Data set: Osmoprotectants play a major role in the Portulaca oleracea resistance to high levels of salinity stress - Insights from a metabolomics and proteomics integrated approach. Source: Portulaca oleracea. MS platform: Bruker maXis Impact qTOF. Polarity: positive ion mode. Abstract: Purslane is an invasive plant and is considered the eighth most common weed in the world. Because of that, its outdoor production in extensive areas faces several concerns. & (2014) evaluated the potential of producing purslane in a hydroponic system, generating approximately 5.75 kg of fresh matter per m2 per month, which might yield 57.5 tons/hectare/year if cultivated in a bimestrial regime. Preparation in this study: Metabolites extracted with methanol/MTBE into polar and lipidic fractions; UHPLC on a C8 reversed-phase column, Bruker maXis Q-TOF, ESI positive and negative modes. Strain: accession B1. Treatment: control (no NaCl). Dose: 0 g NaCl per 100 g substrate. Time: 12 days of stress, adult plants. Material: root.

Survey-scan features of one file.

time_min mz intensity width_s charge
2.99 598.4 1.2e3 7 -
2.99 453.3 9.2e2 4 -
2.99 468.4 8.8e2 14 -
2.99 896.6 8.7e2 8 -
2.99 445.3 8.7e2 6 -
3.00 489.8 1.4e3 17 -
3.00 715.5 1.3e3 8 -
3.01 471.8 1.9e3 3 -
3.01 613.4 1.6e3 6 1
3.01 592.5 1.6e3 8 -
3.01 437.3 1.4e3 8 -
3.02 1042.2 8.8e2 12 -
3.02 961.7 8.7e2 6 -
3.02 604.8 8.6e2 5 -
3.02 597.4 2.0e3 7 -
3.02 490.9 8.6e2 3 -
3.02 955.2 8.4e2 14 -
3.03 714.5 2.3e3 8 -
3.03 307.2 2.2e3 11 -
3.03 407.3 1.3e3 15 -
3.03 867.6 1.0e3 46 -
3.03 477.8 8.5e2 5 -
3.04 286.1 9.5e2 4 -
3.05 623.0 1.0e3 42 -
3.05 758.9 9.4e2 4 -
3.05 373.9 8.6e2 7 -
3.05 299.3 8.6e2 3 -
3.06 371.3 2.3e3 6 -
3.06 467.3 1.4e3 4 -
3.06 1522.0 9.2e2 23 -
3.06 720.2 9.0e2 6 -
3.06 1012.7 8.4e2 3 -
3.06 742.5 8.4e2 6 -
3.07 359.3 9.8e2 17 -
3.07 430.9 1.1e3 17 -
3.09 700.5 9.2e2 13 -
3.10 327.2 2.0e3 10 -
3.10 778.5 1.5e3 10 -
3.10 362.9 1.4e3 14 -
3.12 965.6 1.1e3 16 -
3.12 838.6 1.2e3 18 -
3.13 492.8 1.0e3 9 -
3.13 306.9 8.8e2 20 -
3.14 301.1 1.6e3 5 -
3.14 896.6 9.6e2 6 -
3.14 693.5 8.9e2 12 -
3.14 759.6 8.4e2 10 -
3.15 775.5 9.7e2 8 -
3.15 295.9 8.7e2 11 -
3.16 486.3 1.0e3 25 -
3.16 315.1 1.0e3 27 -
3.16 430.9 9.6e2 12 -
3.16 954.7 9.2e2 4 -
3.16 286.1 8.9e2 11 -
3.16 330.2 8.2e2 2 -
3.17 323.1 2.2e3 5 -
3.17 601.4 1.0e3 8 -
3.17 897.1 9.2e2 13 -
3.17 940.5 8.4e2 8 -
3.17 307.2 2.4e3 6 -
3.17 371.3 2.2e3 5 -
3.17 692.5 1.7e3 6 -
3.17 805.6 1.7e3 9 -
3.17 327.2 1.6e3 7 -
3.17 960.7 1.2e3 18 -
3.17 759.2 1.1e3 39 -
3.17 758.9 9.4e2 4 -
3.18 482.4 1.1e3 26 -
3.19 759.6 8.4e2 10 -
3.19 465.4 8.2e2 3 -
3.20 817.5 2.2e3 3 -
3.20 301.1 1.9e3 5 -
3.21 451.4 1.4e3 11 -
3.22 313.2 8.4e2 6 -
3.22 468.4 8.2e2 5 -
3.22 817.5 2.5e3 2 -
3.22 440.9 1.1e3 8 -
3.23 926.2 9.0e2 9 -
3.24 430.4 1.4e3 8 -
3.25 362.9 1.7e3 7 -
3.25 663.5 1.2e3 27 -
3.25 509.5 1.0e3 8 -
3.25 481.4 9.9e2 7 -
3.27 461.4 1.7e3 12 -
3.27 818.5 1.4e3 9 1
3.27 483.3 1.1e3 9 -
3.27 324.2 9.2e2 8 -
3.27 495.8 8.5e2 7 -
3.28 443.4 1.4e3 8 -
3.28 299.2 9.8e2 3 -
3.28 1522.0 8.9e2 26 -
3.28 330.2 8.7e2 10 -
3.29 915.6 1.4e3 9 1
3.29 983.7 9.2e2 15 -
3.29 910.6 9.1e2 8 -
3.29 897.1 8.8e2 6 -
3.29 378.9 8.5e2 20 -
3.29 719.9 8.2e2 4 -
3.30 323.1 2.4e3 4 -
3.30 465.4 2.1e3 7 -
